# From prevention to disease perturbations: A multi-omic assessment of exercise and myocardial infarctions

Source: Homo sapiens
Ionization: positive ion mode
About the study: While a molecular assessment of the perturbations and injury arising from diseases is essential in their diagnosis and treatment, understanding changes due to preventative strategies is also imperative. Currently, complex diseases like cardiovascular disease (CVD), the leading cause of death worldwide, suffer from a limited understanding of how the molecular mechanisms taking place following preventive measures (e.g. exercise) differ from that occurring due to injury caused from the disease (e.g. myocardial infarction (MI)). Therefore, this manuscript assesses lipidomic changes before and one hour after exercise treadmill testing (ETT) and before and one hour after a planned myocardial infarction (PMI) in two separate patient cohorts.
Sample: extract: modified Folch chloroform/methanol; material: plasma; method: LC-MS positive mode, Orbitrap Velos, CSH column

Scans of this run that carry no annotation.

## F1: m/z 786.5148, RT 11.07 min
{"msms": [[350.0789, 62.9], [433.5059, 6.9], [502.0986, 10.9], [512.3260, 5.9], [568.3210, 100.0], [629.5788, 15.8], [630.6933, 8.5], [643.3757, 6.0], [701.2233, 21.0], [701.9275, 6.1], [704.3433, 10.1], [723.4482, 5.6], [726.3732, 15.7], [727.3079, 6.3], [728.3640, 7.9], [729.1962, 5.8], [768.6992, 13.4], [769.6750, 9.8]]}

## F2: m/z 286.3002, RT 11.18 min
{"msms": [[88.1068, 100.0], [89.1139, 28.3], [103.1321, 28.3], [116.1348, 34.6]]}

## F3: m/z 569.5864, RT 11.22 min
{"msms": [[284.2953, 59.4], [285.2600, 100.0], [286.2629, 59.0]]}

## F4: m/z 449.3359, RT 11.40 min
{"msms": [[174.1700, 7.4], [243.0736, 15.1], [290.2753, 8.2], [306.3184, 24.6], [307.3024, 14.1], [347.9742, 6.2], [363.1575, 5.7], [363.9721, 27.4], [367.1024, 7.0], [389.0285, 35.1], [390.4617, 11.5], [391.4211, 8.8], [393.2328, 14.6], [403.4158, 9.8], [428.8191, 7.6], [431.2789, 100.0], [432.3977, 10.6], [449.3340, 98.7]]}

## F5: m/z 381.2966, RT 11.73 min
{"msms": [[173.0441, 6.9], [209.1871, 6.7], [235.1853, 6.4], [283.2371, 10.3], [291.2641, 24.9], [294.3209, 19.1], [295.2527, 14.4], [296.9267, 6.2], [309.2530, 77.2], [321.2356, 15.6], [323.1734, 8.8], [324.3105, 6.2], [325.2898, 6.9], [345.1567, 7.3], [350.3317, 17.7], [362.3187, 47.1], [363.2972, 100.0], [364.1588, 8.5]]}

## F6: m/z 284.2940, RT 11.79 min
{"msms": [[88.0601, 4.1], [116.1503, 1.6], [150.1568, 1.5], [186.2220, 1.5], [200.1456, 1.6], [227.2510, 1.6], [247.2121, 1.6], [248.2180, 20.1], [265.3009, 1.3], [266.2699, 32.7], [267.2141, 12.4], [284.2902, 100.0]]}

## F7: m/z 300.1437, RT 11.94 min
{"msms": [[72.0850, 14.7], [84.1166, 9.0], [107.9934, 22.5], [145.1032, 12.9], [164.9319, 29.0], [184.1821, 6.3], [186.1924, 10.0], [199.0044, 16.5], [228.9268, 6.0], [239.8858, 60.8], [243.0618, 13.3], [245.1338, 22.9], [254.3067, 7.9], [264.7970, 13.1], [272.3397, 32.0], [281.3132, 38.1], [282.1628, 100.0], [283.1826, 71.7]]}

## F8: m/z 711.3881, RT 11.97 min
{"msms": [[437.4827, 5.6], [524.0696, 4.5], [579.5314, 4.8], [622.2994, 8.5], [623.5895, 6.4], [624.8011, 5.3], [625.4935, 42.5], [626.4857, 43.9], [629.2215, 5.6], [643.4207, 22.7], [650.4992, 4.6], [651.3862, 9.0], [653.3267, 100.0], [654.4824, 5.2], [667.3658, 5.6], [675.5366, 4.5], [692.7788, 6.5], [693.6945, 18.1]]}

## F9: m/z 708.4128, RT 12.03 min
{"msms": [[477.4004, 5.2], [533.5478, 4.4], [592.0237, 5.3], [605.2761, 5.5], [621.4151, 52.2], [622.3022, 100.0], [623.0431, 6.3], [643.2846, 5.0], [650.5701, 5.2], [652.2897, 6.0], [663.8997, 5.5], [668.6111, 9.9], [690.5472, 8.5], [691.5778, 5.5]]}

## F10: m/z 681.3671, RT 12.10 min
{"msms": [[243.0909, 4.9], [262.3188, 8.6], [500.5312, 7.8], [501.5504, 11.6], [502.7617, 4.6], [503.6885, 4.4], [518.4094, 6.3], [538.4365, 4.5], [595.6639, 7.2], [621.2390, 26.8], [622.2422, 100.0], [623.3685, 4.7], [624.9122, 14.1], [625.5218, 5.0], [639.5027, 13.3], [663.4699, 9.1], [681.3711, 19.4]]}

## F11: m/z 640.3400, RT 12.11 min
{"msms": [[433.1481, 12.8], [434.2859, 9.2], [584.3417, 17.5], [622.6098, 5.5], [623.5111, 100.0]]}

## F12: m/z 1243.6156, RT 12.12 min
{"msms": [[434.3068, 4.3], [621.3312, 53.7], [622.3250, 100.0], [623.3303, 69.0]]}
